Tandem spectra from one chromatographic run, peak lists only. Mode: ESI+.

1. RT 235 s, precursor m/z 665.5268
123.1161 10
147.1162 19
498.9008 14
559.5187 13
665.5320 999

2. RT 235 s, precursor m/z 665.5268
57.0388 18
73.0256 16
99.0704 45
215.1846 20
256.0683 22
312.2954 31
328.0771 14
341.0143 31
355.3012 17
440.2056 31
441.2089 70
442.2050 11
496.2680 35
497.2641 54
498.2686 16
499.0863 7
552.3362 12
599.4512 49
600.4577 10
662.7969 5
665.5300 999

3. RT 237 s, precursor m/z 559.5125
97.0990 8
559.5186 999

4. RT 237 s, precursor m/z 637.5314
102.1288 70
313.2492 8
485.3380 12
554.8663 5
621.5366 38
622.5430 11
632.9805 31
634.6448 44
635.8134 42
637.5343 999

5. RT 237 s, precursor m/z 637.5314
57.0712 59
80.0511 49
102.1243 56
207.0975 22
225.1053 36
281.0504 45
283.2619 27
285.2700 46
300.9553 47
309.2779 33
310.3003 12
312.2894 46
341.1190 18
346.2162 102
387.3692 17
410.3061 17
462.9474 10
617.4092 18
634.0276 7
637.5377 999

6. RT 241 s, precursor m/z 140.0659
53.0017 56
57.9339 32
59.0712 59
71.0654 26
80.9933 26
81.0544 77
82.0616 24
84.9380 23
85.9393 19
96.0787 366
97.0814 34
98.9204 16
140.0677 999

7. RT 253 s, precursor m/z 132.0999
51.9370 14
53.9385 129
55.9359 40
56.0476 58
56.9404 41
58.0648 999
59.0708 145
60.0812 35
62.9291 51
63.0227 30
64.9293 30
77.0393 153

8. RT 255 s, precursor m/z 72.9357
55.9347 353
56.9432 999
57.9405 394
72.9369 295

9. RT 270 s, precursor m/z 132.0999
53.9376 40
56.9436 40
58.0654 999
59.0726 430
60.0672 18
60.0796 39
61.9255 53
62.9267 12
62.9815 13
63.9312 30
73.0052 12
73.0303 266
79.0507 22
79.9470 36
80.0483 49
81.0329 56
88.0180 38
104.8966 31
107.0479 34
107.9435 66
132.1016 728

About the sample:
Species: Antarctic bacteria
Acquired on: Agilent QTOF
Sample: treatment: untreated control; medium: SCA
Study: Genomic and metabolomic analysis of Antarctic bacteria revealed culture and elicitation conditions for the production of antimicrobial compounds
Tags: Metabolome, Antarctic, Bacteria
